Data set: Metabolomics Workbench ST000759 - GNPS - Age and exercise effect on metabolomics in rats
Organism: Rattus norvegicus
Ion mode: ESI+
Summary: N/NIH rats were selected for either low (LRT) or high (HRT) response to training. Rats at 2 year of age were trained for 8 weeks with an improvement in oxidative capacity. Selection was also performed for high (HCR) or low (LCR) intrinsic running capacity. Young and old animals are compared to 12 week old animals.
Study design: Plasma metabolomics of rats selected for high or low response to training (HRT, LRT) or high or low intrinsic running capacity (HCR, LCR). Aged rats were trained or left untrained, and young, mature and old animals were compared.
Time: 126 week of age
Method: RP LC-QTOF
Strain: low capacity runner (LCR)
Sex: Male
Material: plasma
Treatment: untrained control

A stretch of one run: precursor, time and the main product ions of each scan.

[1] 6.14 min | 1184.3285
184.0706 2
645.4909 1
717.5868 2
758.5516 3
758.5763 4
758.5954 2
770.5758 2
780.5476 8
781.5540 3
782.5723 12
804.5518 17
805.5443 2
806.5615 5
806.5839 2
828.5288 3
828.5591 7
829.5614 2
1184.3353 100

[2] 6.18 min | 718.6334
86.0977 2
125.0002 5
184.0732 100
185.0763 37
700.5837 10
716.3006 4

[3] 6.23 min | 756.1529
184.0711 100
756.1447 12

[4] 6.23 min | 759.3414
86.0970 3
124.9992 8
184.0719 100
185.0746 30
496.3391 2
757.1486 7

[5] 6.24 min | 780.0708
184.0722 50
185.0761 6
575.5037 3
597.4783 8
721.4762 10
758.5707 78
759.5723 100
760.5731 57

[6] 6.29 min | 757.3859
184.0730 100
185.0770 13
496.3474 4

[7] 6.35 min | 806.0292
184.0726 61
185.0763 5
622.4888 4
623.5007 4
746.4837 4
747.4917 5
758.5700 3
759.5817 3
780.5501 4
781.5527 5
784.5863 61
785.5891 100
786.5925 45

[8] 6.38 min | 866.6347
184.0733 10
808.5848 100
866.6358 30

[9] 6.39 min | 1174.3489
184.0728 10
746.5637 13
758.5688 38
759.5716 11
780.5515 42
781.5627 7
782.5652 18
783.5778 5
784.5835 86
785.5878 9
806.5652 68
807.5696 7
808.5817 13
809.5761 7
810.5853 4
830.5572 4
832.5670 4
1174.3513 100

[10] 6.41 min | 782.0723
184.0725 100
496.3354 4
598.4919 11
722.4670 6
758.5775 8
759.5790 7
760.5786 3
780.0923 3
780.5547 6
782.0730 3

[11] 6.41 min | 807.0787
124.9997 5
146.9832 3
184.0733 100
185.0759 3
601.5249 6
623.5042 27
624.5069 3
747.4973 30
748.4895 4
748.5162 3
782.5578 3
783.5723 3
784.5666 4
785.5976 3
786.5942 4
804.5460 4

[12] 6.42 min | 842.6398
184.0730 11
659.5018 11
783.4962 13
784.5872 100

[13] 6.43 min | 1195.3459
184.0751 2
758.5806 2
760.5825 1
784.5876 14
785.5952 12
786.5964 4
796.5806 1
797.5819 2
808.5863 4
808.6102 1
809.5894 4
810.5858 3
820.5806 5
821.5597 2
821.5934 3
822.5696 2
834.6071 1
1195.3500 100

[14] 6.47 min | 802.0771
184.0730 94
185.0765 15
219.1768 16
478.3166 11
635.4880 10
647.4849 10
735.5063 14
736.4897 14
772.5858 50
773.5901 70
784.5697 37
784.5961 60
785.5896 77
794.5657 100
795.5497 10
795.5699 68
796.5784 73
797.5780 56

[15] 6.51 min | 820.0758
184.0731 100
185.0741 4
636.5025 10
647.4975 11
648.4943 4
648.5188 3
760.4943 11
771.4731 3
771.4989 6
772.4917 7
806.5754 3
807.5728 5
808.5852 59
809.5883 54
810.5999 6
811.6050 7
812.6014 5
820.0716 29

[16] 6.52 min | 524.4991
104.1080 6
184.0741 20
224.2351 8
236.2365 70
250.2554 9
254.2457 6
264.2672 4
268.2619 2
425.2122 3
476.4773 4
488.4872 15
506.3615 6
506.4936 100
524.4998 11

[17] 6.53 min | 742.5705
184.0729 15
601.5196 47
742.5659 100

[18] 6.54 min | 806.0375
124.9986 4
184.0728 100
185.0779 8
623.4989 13
747.4929 10
773.5893 5
780.5626 6
781.5402 7
783.5929 4
784.5832 84
785.5745 27
785.5993 28
786.5660 6
786.5967 20
792.5876 9
796.5847 59
797.5876 93
798.5988 30

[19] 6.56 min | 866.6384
184.0732 10
808.5878 100
866.6398 23

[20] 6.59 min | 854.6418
184.0727 10
796.5848 100
854.6380 34

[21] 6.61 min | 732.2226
125.0021 2
184.0727 100
185.0802 6
547.3384 5
591.5197 7
713.5876 3
714.5895 5

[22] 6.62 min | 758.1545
184.0730 100
756.5541 3

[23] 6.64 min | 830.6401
184.0732 17
647.5037 11
771.4894 14
772.5852 100
809.5924 2

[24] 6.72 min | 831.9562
184.0730 42
185.0758 4
810.6011 77
811.6022 100
812.6108 40

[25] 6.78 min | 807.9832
184.0733 58
185.0763 7
786.6013 71
787.6083 100
788.6111 44

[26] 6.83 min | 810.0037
124.9996 3
184.0736 100
626.5256 2
786.6027 6
787.6027 5
808.0185 3

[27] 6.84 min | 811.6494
86.0982 4
125.0005 9
184.0732 100
184.9638 3
185.0756 37
524.3714 3
525.3726 4
527.3296 2
809.0176 18

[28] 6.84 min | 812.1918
124.9998 4
184.0735 100
185.0765 16

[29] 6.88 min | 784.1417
124.9979 3
184.0735 100
185.0770 9
781.5690 4

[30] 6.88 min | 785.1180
86.0962 3
125.0002 2
184.0734 100
185.0773 6
760.5712 3
760.5937 4
761.5814 6
761.6000 3
782.5782 10
783.5543 5

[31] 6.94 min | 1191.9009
184.0734 11
786.6003 100
787.6081 56
788.5876 3
788.6182 6
808.5842 19
809.5875 26
810.5998 57
811.6069 25
812.6154 2
1191.8905 46

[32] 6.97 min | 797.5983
125.0000 2
184.0730 100
185.0764 2
625.5157 7
628.5350 5
656.5597 4
738.5112 3
749.5072 9
779.6389 3
786.5992 63

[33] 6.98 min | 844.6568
184.0729 11
786.5987 100
844.6511 21

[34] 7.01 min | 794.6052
184.0735 12
653.5511 43
794.5980 100

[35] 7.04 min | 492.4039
60.0859 4
100.1115 3
102.1287 100
149.0208 4
251.0474 8
307.1103 16
363.1711 39
391.2814 4
397.0737 6
419.2337 17
475.2990 37
492.4009 55

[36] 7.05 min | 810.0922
125.0002 3
146.9821 3
184.0739 100
185.0777 2
506.3614 2
524.3770 2
603.5072 3
604.5438 6
625.5233 5
626.5226 16
749.5062 5
750.5093 15
750.5334 6
751.5181 3
786.5974 10
787.6027 12
808.0038 2
808.5901 13

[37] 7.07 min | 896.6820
184.0733 17
185.0799 3
713.5532 2
809.5901 9
812.6097 20
813.6234 99
836.5861 3
837.6225 9
838.6284 100
896.6722 66

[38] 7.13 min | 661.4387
289.2556 1
338.2813 14
339.2755 4
340.2837 2
362.2583 2
437.1823 6
493.2420 2
549.2936 4
549.3192 13
605.3666 7
605.3887 5
644.5321 6
661.4375 100

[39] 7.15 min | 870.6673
184.0737 10
812.6168 100
870.6674 21

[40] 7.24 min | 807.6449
184.0731 42
185.0774 5
579.5347 100
624.5687 16
720.5534 67
748.5641 26
762.5972 2

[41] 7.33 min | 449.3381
59.0627 76
414.2633 2
449.3391 100

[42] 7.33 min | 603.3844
88.1096 59
88.1211 12
89.1196 6
213.0692 29
264.2723 100
265.2765 52
282.2834 22

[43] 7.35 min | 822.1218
184.0738 34
605.5552 4
627.5273 9
649.5233 4
650.5847 18
751.5304 16
762.5675 5
762.6318 3
763.6091 56
773.5208 3
774.5765 22
788.6170 14
808.5912 4
810.6017 100
811.5634 4
811.6014 5
811.6752 3
822.1174 54

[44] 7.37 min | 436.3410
71.0885 2
84.0862 2
88.1165 2
121.0275 3
149.0214 52
167.0331 13
279.1561 4
279.1625 2
306.2307 2
353.1484 5
391.2853 66
419.3014 3
436.3410 100

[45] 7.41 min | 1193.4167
184.0731 4
627.5489 3
751.4944 2
762.5989 6
784.5786 6
785.5758 3
786.5987 4
787.6053 2
788.6193 36
789.6131 5
808.5943 2
810.6005 42
811.6091 11
812.6091 5
813.6660 2
833.6584 2
836.6432 2
1193.4076 100

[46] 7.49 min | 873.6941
184.0728 10
786.6015 18
814.6313 7
815.6362 100
873.6867 33

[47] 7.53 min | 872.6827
184.0735 9
814.6344 100
872.6845 28

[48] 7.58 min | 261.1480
88.1138 5
98.9793 100
99.9795 37
139.0791 27
140.0041 20
141.0320 30
141.0427 34
159.0297 29
160.0360 21
200.0527 32
219.0534 17
219.1248 75
226.1827 9
244.1305 35

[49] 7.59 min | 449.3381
59.0631 58
162.9446 5
184.0744 1
222.0193 2
262.2519 3
350.3332 3
404.3061 1
410.3055 5
419.3130 41
419.8133 3
449.3402 100

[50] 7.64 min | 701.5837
59.0630 100
184.0764 55
303.2200 43
379.2678 27
456.3794 23
601.5216 34
603.5050 26
641.4985 98
643.2952 36
683.5472 28

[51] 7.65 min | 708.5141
88.1126 1
439.2010 2
495.2652 13
551.3270 20
607.3922 28
663.4536 56
667.2433 2
708.5102 100

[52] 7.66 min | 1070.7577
607.3956 9
663.4495 100
680.4700 11
680.4925 6
1010.6149 5
1070.7437 14

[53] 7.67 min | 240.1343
85.0417 39
85.0746 3
105.0331 3
127.0856 62
128.0517 5
149.0172 14
164.0849 7
171.0844 3
195.1176 4
195.1289 6
198.0850 11
198.0921 1
198.1224 4
223.1166 8
240.1355 100

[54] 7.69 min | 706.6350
88.1132 7
184.0733 9
565.5562 100
689.4857 2

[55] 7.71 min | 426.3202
100.1108 1
104.1062 1
118.9205 2
136.9294 1
162.9470 12
180.9562 1
184.0809 1
222.0221 5
240.0337 1
241.1525 1
264.2694 14
294.1967 1
307.1997 1
404.3230 1
411.3154 2
417.3129 14
426.3182 100

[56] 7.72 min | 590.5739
89.0609 3
133.0848 3
151.1004 2
177.1133 2
195.1219 27
200.2319 2
262.9881 2
310.3172 3
377.3262 4
391.3384 3
573.4222 2
590.5729 100

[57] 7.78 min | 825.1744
184.0733 43
185.0765 3
652.6013 15
653.6013 11
766.5543 3
776.5922 25
777.5966 24
795.6254 2
812.6089 6
813.6817 100
814.6895 97
819.6389 5
825.1691 66

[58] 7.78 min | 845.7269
184.0722 22
683.6358 3
758.5718 10
786.5535 4
786.6118 2
787.5963 20
787.6690 100

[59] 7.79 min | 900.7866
184.0730 13
813.6846 100
842.6631 4
900.7827 16

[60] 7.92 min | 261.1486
83.0031 15
98.9746 100
99.9760 42
123.0802 19
140.0031 13
141.0390 40
159.0375 7
160.0337 28
201.0189 48
201.0539 55
201.1014 32
